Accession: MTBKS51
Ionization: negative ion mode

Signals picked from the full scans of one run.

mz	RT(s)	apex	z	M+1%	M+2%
713.495	870	1.4e1	-	-	-
159.869	871	1.1e1	-	-	-
118.932	871	8.8e0	-	-	-
314.727	871	1.6e1	-	-	-
321.202	871	7.1e0	-	-	-
325.184	872	3.9e1	-	-	-
136.872	872	3.7e1	-	-	-
162.835	872	1.6e1	-	-	-
421.228	872	8.1e0	-	-	-
326.183	872	7.5e0	-	-	-
668.511	872	6.5e0	-	-	-
199.851	873	2.1e1	-	-	-
195.809	873	1.7e1	-	-	-
120.904	873	7.1e0	-	-	-
174.829	873	4.4e1	-	-	-
218.820	873	1.1e1	-	-	-
184.859	874	1.7e1	-	-	-
113.926	874	1.4e1	-	-	-
572.447	874	7.6e0	-	-	-
492.114	875	9.1e0	-	-	-
144.917	875	8.1e0	-	-	-
887.670	875	1.9e1	-	-	-
409.242	875	1.4e1	-	-	-
101.932	875	1.4e1	-	-	-
197.855	876	9.1e0	-	-	-
888.704	877	1.3e1	-	-	-
328.760	878	1.6e1	-	-	-
199.847	878	2.1e1	-	-	-
485.282	879	4.9e1	-	-	-
711.483	879	1.9e1	-	-	-
670.496	879	1.4e1	-	-	-
136.869	879	1.8e1	-	-	-
443.302	879	1.3e1	-	-	-
184.855	879	8.1e0	-	-	-
216.858	879	5.3e0	-	-	-
138.871	880	1.9e1	-	-	-
180.863	880	1.8e1	-	-	-
176.823	880	1.2e1	-	-	-
561.393	880	4.1e0	-	-	-
293.177	882	3.1e1	-	-	-
